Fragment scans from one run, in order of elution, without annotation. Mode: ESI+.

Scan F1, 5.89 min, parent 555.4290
443.291/1.00 391.281/0.88 331.162/0.20 346.699/0.16 252.803/0.16 367.896/0.15 458.848/0.15 209.187/0.13

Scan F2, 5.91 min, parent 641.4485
477.320/1.00 641.450/0.57 335.197/0.29 171.066/0.21 205.170/0.15 317.187/0.11 417.297/0.06 365.192/0.06 153.055/0.04 289.189/0.03 305.173/0.03 271.180/0.03 530.347/0.03 293.170/0.02

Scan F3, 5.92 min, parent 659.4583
659.457/1.00 599.441/0.55 269.150/0.31 223.144/0.23 353.207/0.12 465.334/0.12 577.460/0.12 381.278/0.09 487.314/0.08 443.326/0.08 139.124/0.07 228.142/0.03 335.271/0.03 241.155/0.03 335.197/0.02 333.143/0.02 448.003/0.02 274.144/0.02 331.201/0.02 201.130/0.02 547.332/0.02 103.860/0.01 80.890/0.01

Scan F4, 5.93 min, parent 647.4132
647.414/1.00 235.133/0.25 281.139/0.19 263.127/0.09 217.122/0.05 475.276/0.05 499.505/0.04 336.228/0.04 184.152/0.04

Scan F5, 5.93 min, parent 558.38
558.378/1.00 498.356/0.18 386.231/0.16 446.252/0.04 226.036/0.04 274.106/0.03 118.908/0.03 85.901/0.03

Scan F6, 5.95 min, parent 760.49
760.481/1.00 293.174/0.28 237.110/0.25 700.479/0.22 648.456/0.07 338.161/0.06 587.541/0.06 288.159/0.05 320.147/0.05 344.263/0.05 193.146/0.04

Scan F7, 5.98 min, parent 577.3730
577.374/1.00 223.145/0.48 269.150/0.31 465.333/0.16 381.276/0.16 353.207/0.15 465.246/0.14 335.270/0.05 139.123/0.05 335.197/0.04 496.962/0.03 311.812/0.03 517.368/0.03 243.934/0.03 87.977/0.03 118.064/0.02 75.884/0.02

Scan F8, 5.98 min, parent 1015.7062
1015.706/1.00 335.221/0.12 703.477/0.11 586.618/0.08 633.613/0.07 846.271/0.07 578.499/0.07 333.714/0.06 179.892/0.06

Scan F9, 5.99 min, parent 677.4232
677.425/1.00 237.076/0.23 279.085/0.20 233.081/0.12 617.403/0.12 297.096/0.10 261.076/0.09 255.087/0.06 187.076/0.06 293.173/0.06 191.071/0.06 219.066/0.06 205.087/0.03 215.071/0.03 251.092/0.03 565.301/0.03 289.145/0.03 193.086/0.02 217.086/0.02 91.931/0.02 197.833/0.02 361.237/0.02 147.082/0.02 181.085/0.02 209.082/0.02 119.085/0.02 447.349/0.02 207.102/0.01

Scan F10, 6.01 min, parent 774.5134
774.514/1.00 714.491/0.25 288.159/0.19 334.164/0.17 260.164/0.12 270.149/0.12 306.169/0.11 316.156/0.09 242.154/0.08 602.368/0.08 542.346/0.06 352.177/0.05 654.474/0.05 658.426/0.02 243.139/0.02 662.389/0.02 430.220/0.02 298.144/0.01 555.958/0.01 519.295/0.01 249.110/0.01 400.248/0.01 244.170/0.01 491.427/0.01 214.161/0.01 131.050/0.01 334.303/0.01 457.543/0.01

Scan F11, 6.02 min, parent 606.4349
606.434/1.00 336.181/0.15 276.160/0.14 258.148/0.11 494.308/0.10 364.245/0.05 322.166/0.04 364.174/0.03 472.251/0.03 472.328/0.03 553.686/0.03 402.912/0.03 123.901/0.03 90.959/0.03

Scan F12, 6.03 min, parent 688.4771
688.477/1.00 628.457/0.17 576.351/0.11 308.148/0.11 516.329/0.10 244.134/0.07 234.149/0.05 290.139/0.05 404.204/0.05 249.110/0.05 262.144/0.04 216.139/0.04 572.392/0.04 272.128/0.03 460.270/0.01 305.173/0.01 280.155/0.01 207.138/0.01 161.892/0.01 153.055/0.01 82.885/0.01 160.852/0.01

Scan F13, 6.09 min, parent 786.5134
786.515/1.00 300.160/0.18 346.166/0.16 726.491/0.15 254.154/0.13 318.171/0.12 272.165/0.11 282.149/0.09 442.222/0.09 614.370/0.08 328.155/0.07 554.344/0.07 364.176/0.06 227.144/0.04 273.149/0.03 666.472/0.03 226.158/0.03 291.159/0.02 173.060/0.02 674.388/0.02 474.314/0.02 458.691/0.02 147.082/0.02 359.702/0.02 255.137/0.02 230.290/0.02

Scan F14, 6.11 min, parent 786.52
786.514/1.00 300.159/0.23 282.149/0.17 346.165/0.15 726.491/0.12 254.155/0.09 364.177/0.08 318.172/0.05 554.340/0.05 255.138/0.05 442.223/0.04 272.164/0.04 674.381/0.03 614.380/0.03 624.422/0.03 782.268/0.02 720.977/0.02 256.171/0.02 112.034/0.02

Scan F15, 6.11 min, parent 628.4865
225.076/1.00 322.165/0.41 207.065/0.22 281.137/0.14 434.288/0.12 304.154/0.12 276.161/0.10 299.149/0.06 161.061/0.06 133.065/0.05 179.071/0.05 197.081/0.04 189.055/0.04 258.756/0.04 411.278/0.04 155.175/0.03 331.198/0.03 472.332/0.03 107.081/0.03 77.112/0.02

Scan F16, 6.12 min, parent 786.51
786.514/1.00 346.166/0.22 726.489/0.19 254.154/0.18 300.160/0.18 328.155/0.08 554.345/0.08 282.148/0.07 318.172/0.05 184.073/0.05 270.143/0.04 288.985/0.04 442.222/0.04 554.040/0.04

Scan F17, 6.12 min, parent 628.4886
225.077/1.00 322.165/0.81 207.066/0.19 304.154/0.18 434.290/0.15 161.060/0.14 276.159/0.12 299.148/0.07 281.138/0.07 322.201/0.06 192.066/0.05 179.071/0.05 516.361/0.04 343.000/0.04 456.481/0.04

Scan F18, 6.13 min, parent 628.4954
225.077/1.00 322.165/0.85 276.160/0.23 281.138/0.23 207.067/0.22 179.070/0.09 434.292/0.08 304.155/0.08 464.274/0.06 152.899/0.05 196.962/0.05

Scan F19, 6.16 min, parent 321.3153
321.316/1.00 83.086/0.35 95.086/0.34 97.101/0.33 303.305/0.28 81.070/0.27 109.101/0.24 111.117/0.16 135.117/0.15 121.101/0.14 123.117/0.12 149.133/0.11 93.070/0.06 107.086/0.05 163.149/0.05 85.101/0.05 137.133/0.04 125.133/0.04 79.054/0.04 111.081/0.04 97.065/0.03 151.149/0.03 85.065/0.03 99.080/0.02 125.096/0.02 205.196/0.02 177.164/0.02 165.164/0.02

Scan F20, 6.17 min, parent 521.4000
250.144/1.00 251.148/0.89 278.139/0.34 191.107/0.32 279.142/0.28 192.110/0.25 232.133/0.14 297.151/0.12 271.192/0.11 190.123/0.11 191.126/0.08 462.402/0.08 233.139/0.08 510.351/0.07 192.849/0.07 136.060/0.07 475.798/0.07 178.871/0.07 296.148/0.07 157.981/0.06

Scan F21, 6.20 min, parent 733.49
733.487/1.00 561.341/0.20 673.467/0.15 449.216/0.09 621.359/0.06 279.088/0.06 337.089/0.04 261.078/0.02 233.082/0.02 603.347/0.02 297.098/0.02 207.102/0.02 189.091/0.01 235.098/0.01 225.123/0.01 217.085/0.01 491.225/0.01 428.286/0.01 598.028/0.01 305.170/0.01 102.938/0.01 363.781/0.01 125.096/0.01 91.085/0.01 280.877/0.01 75.054/0.01

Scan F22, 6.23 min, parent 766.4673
766.468/1.00 486.151/0.19 654.338/0.17 542.221/0.08 598.281/0.06 471.143/0.05 312.088/0.05 139.902/0.05 209.958/0.04 123.855/0.04

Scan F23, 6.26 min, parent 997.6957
997.698/1.00 685.465/0.59 335.221/0.44 685.773/0.08 578.030/0.07 93.070/0.05

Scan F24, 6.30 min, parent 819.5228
819.520/1.00 259.097/0.49 323.112/0.47 305.102/0.37 759.504/0.28 277.107/0.25 213.092/0.24 287.090/0.10 241.087/0.08 632.769/0.08 117.967/0.06 389.195/0.05

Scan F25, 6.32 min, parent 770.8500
226.952/1.00 158.964/0.58 90.977/0.44 362.927/0.22 430.918/0.04 423.656/0.03

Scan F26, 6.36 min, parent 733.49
733.487/1.00 279.086/0.15 235.097/0.12 207.102/0.10 189.092/0.09 297.097/0.09 673.470/0.08 561.341/0.08 621.363/0.07 233.081/0.07 449.216/0.04 217.087/0.04 237.077/0.03 215.071/0.03 617.402/0.02 205.087/0.02 251.090/0.02 650.836/0.02 479.393/0.02 426.822/0.02 101.871/0.01

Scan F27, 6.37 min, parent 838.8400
226.952/1.00 158.964/0.54 90.977/0.32 430.914/0.25 362.928/0.21 294.940/0.04 543.334/0.03 390.186/0.03 435.898/0.03

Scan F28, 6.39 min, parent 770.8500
226.952/1.00 158.965/0.48 90.977/0.33 362.927/0.24 430.915/0.14 174.032/0.03 584.660/0.03 574.838/0.03 123.912/0.02

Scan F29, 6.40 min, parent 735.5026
735.501/1.00 221.081/0.18 195.102/0.16 239.092/0.16 193.087/0.13 257.103/0.12 675.477/0.10 623.376/0.04 297.097/0.04 620.837/0.03 298.102/0.03

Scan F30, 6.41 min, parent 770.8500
226.952/1.00 158.964/0.39 90.977/0.29 362.927/0.25 430.913/0.11 294.938/0.04 232.236/0.03 713.601/0.02 269.984/0.02

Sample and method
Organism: Bacillus subtilis
Instrument: Q Exactive
Study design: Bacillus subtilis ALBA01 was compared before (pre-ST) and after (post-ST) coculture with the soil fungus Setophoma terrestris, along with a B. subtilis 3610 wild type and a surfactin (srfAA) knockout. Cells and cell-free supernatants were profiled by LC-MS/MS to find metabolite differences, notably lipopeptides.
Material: cell-free supernatant
Medium: LB
Data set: Bacilus subtilis fungus interaction II
